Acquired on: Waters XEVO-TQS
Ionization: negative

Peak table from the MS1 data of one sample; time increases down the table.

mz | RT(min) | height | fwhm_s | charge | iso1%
236.511 | 9.45 | 1.0e7 | 14 | - | -
234.079 | 9.45 | 1.0e7 | 14 | - | -
236.255 | 9.45 | 9.7e6 | 12 | - | -
236.703 | 9.45 | 9.2e6 | 14 | - | -
236.639 | 9.45 | 9.2e6 | 18 | - | -
236.831 | 9.45 | 8.9e6 | 16 | - | -
236.447 | 9.45 | 8.9e6 | 14 | - | -
255.584 | 9.45 | 6.8e6 | 12 | - | -
253.600 | 9.45 | 6.1e6 | 10 | - | -
136.919 | 9.45 | 5.8e6 | 18 | - | -
236.191 | 9.45 | 5.8e6 | 14 | - | -
136.407 | 9.45 | 5.6e6 | 16 | - | -
231.070 | 9.45 | 5.6e6 | 14 | - | -
236.127 | 9.45 | 5.5e6 | 16 | - | -
330.470 | 9.45 | 5.0e6 | 12 | - | -
235.103 | 9.45 | 4.9e6 | 14 | - | -
136.535 | 9.45 | 4.7e6 | 24 | - | -
255.008 | 9.45 | 4.7e6 | 16 | - | -
136.983 | 9.45 | 4.6e6 | 20 | - | -
332.135 | 9.45 | 4.3e6 | 10 | - | -
334.311 | 9.45 | 4.3e6 | 12 | - | -
330.534 | 9.45 | 4.1e6 | 14 | - | -
237.023 | 9.45 | 4.0e6 | 12 | - | -
253.344 | 9.45 | 3.9e6 | 12 | - | -
236.063 | 9.45 | 3.9e6 | 10 | - | -
330.406 | 9.45 | 3.7e6 | 12 | - | -
255.968 | 9.45 | 3.5e6 | 14 | - | -
253.408 | 9.45 | 3.4e6 | 10 | - | -
330.790 | 9.45 | 3.3e6 | 10 | - | -
332.711 | 9.45 | 3.3e6 | 10 | - | -
334.695 | 9.45 | 3.3e6 | 14 | - | -
257.313 | 9.45 | 3.0e6 | 12 | - | -
135.895 | 9.45 | 2.9e6 | 14 | - | -
334.375 | 9.45 | 2.8e6 | 10 | - | -
330.662 | 9.45 | 2.7e6 | 12 | - | -
330.086 | 9.45 | 2.5e6 | 10 | - | -
224.734 | 9.45 | 2.1e6 | 20 | - | -
237.087 | 9.45 | 2.1e6 | 8 | - | -
230.750 | 9.48 | 1.6e7 | 16 | - | -
132.695 | 9.48 | 1.6e7 | 27 | - | -
134.807 | 9.48 | 1.5e7 | 24 | - | -
134.743 | 9.48 | 1.5e7 | 33 | - | -
132.567 | 9.48 | 1.4e7 | 29 | - | -
236.319 | 9.48 | 8.4e6 | 14 | - | -
136.663 | 9.48 | 6.9e6 | 18 | - | -
332.327 | 9.48 | 5.6e6 | 12 | - | -
255.392 | 9.48 | 5.5e6 | 16 | - | -
202.716 | 9.48 | 5.4e6 | 18 | - | -
332.455 | 9.48 | 5.0e6 | 10 | - | -
188.827 | 9.48 | 4.9e6 | 10 | - | -
188.763 | 9.48 | 4.3e6 | 14 | - | -
137.047 | 9.48 | 4.3e6 | 20 | - | -
188.635 | 9.48 | 4.0e6 | 14 | - | -
332.391 | 9.48 | 3.9e6 | 12 | - | -
330.150 | 9.48 | 3.8e6 | 10 | - | -
188.379 | 9.48 | 3.5e6 | 14 | - | -
332.775 | 9.48 | 3.4e6 | 10 | - | -
330.278 | 9.48 | 3.4e6 | 8 | - | -
188.443 | 9.48 | 3.3e6 | 16 | - | -
330.214 | 9.48 | 3.3e6 | 12 | - | -
174.938 | 9.48 | 3.2e6 | 18 | - | -
189.083 | 9.48 | 3.1e6 | 12 | - | -
332.007 | 9.48 | 2.6e6 | 10 | - | -
132.759 | 9.52 | 1.4e7 | 24 | - | -
132.951 | 9.52 | 1.4e7 | 33 | - | -
233.055 | 9.52 | 8.8e6 | 20 | - | -
136.471 | 9.52 | 7.4e6 | 18 | - | -
135.127 | 9.52 | 6.9e6 | 24 | - | -
202.588 | 9.52 | 5.2e6 | 18 | - | -
233.119 | 9.52 | 4.8e6 | 27 | - | -
189.147 | 9.52 | 4.6e6 | 12 | - | -
188.699 | 9.52 | 4.2e6 | 16 | - | -
174.746 | 9.52 | 4.0e6 | 12 | - | -
188.507 | 9.52 | 4.0e6 | 14 | - | -
203.228 | 9.52 | 3.3e6 | 18 | - | -
330.598 | 9.52 | 3.2e6 | 14 | - | -
218.846 | 9.52 | 3.1e6 | 16 | - | -
174.874 | 9.52 | 3.0e6 | 10 | - | -
203.292 | 9.52 | 2.4e6 | 6 | - | -
174.554 | 9.52 | 2.4e6 | 16 | - | -
134.615 | 9.55 | 1.7e7 | 24 | - | -
202.780 | 9.55 | 7.4e6 | 24 | - | -
202.844 | 9.55 | 6.7e6 | 20 | - | -
202.908 | 9.55 | 6.6e6 | 20 | - | -
202.524 | 9.55 | 5.7e6 | 14 | - | -
202.460 | 9.55 | 4.8e6 | 24 | - | -
134.167 | 9.55 | 4.4e6 | 18 | - | -
202.332 | 9.55 | 4.3e6 | 20 | - | -
188.891 | 9.55 | 3.7e6 | 10 | - | -
188.955 | 9.55 | 3.6e6 | 12 | - | -
189.019 | 9.55 | 3.4e6 | 20 | - | -
231.903 | 9.55 | 2.9e6 | 14 | - | -
231.775 | 9.55 | 2.8e6 | 22 | - | -
174.426 | 9.55 | 2.2e6 | 14 | - | -
238.751 | 9.55 | 2.2e6 | 16 | - | -
219.038 | 9.55 | 1.9e6 | 22 | - | -
218.974 | 9.55 | 1.7e6 | 22 | - | -
132.247 | 9.58 | 8.3e6 | 22 | - | -
202.972 | 9.58 | 7.4e6 | 20 | - | -
203.036 | 9.58 | 6.2e6 | 12 | - | -
188.571 | 9.58 | 5.7e6 | 14 | - | -
202.396 | 9.58 | 4.4e6 | 20 | - | -
202.652 | 9.62 | 5.6e6 | 16 | - | -
217.245 | 9.62 | 4.4e6 | 14 | - | -
203.164 | 9.62 | 4.0e6 | 14 | - | -
216.285 | 9.62 | 3.3e6 | 14 | - | -
224.606 | 9.62 | 1.9e6 | 8 | - | -
203.100 | 9.65 | 5.5e6 | 16 | - | -
231.711 | 9.65 | 2.0e6 | 20 | - | -
217.949 | 9.65 | 1.4e6 | 14 | - | -
218.141 | 9.65 | 1.2e6 | 16 | - | -
123.030 | 9.65 | 1.2e6 | 14 | - | -
157.017 | 9.65 | 1.0e6 | 16 | - | -
218.077 | 9.69 | 1.3e6 | 10 | - | -
133.207 | 9.72 | 2.2e6 | 20 | - | -
233.823 | 9.72 | 1.5e6 | 14 | - | -
180.634 | 9.75 | 9.6e5 | 12 | - | -
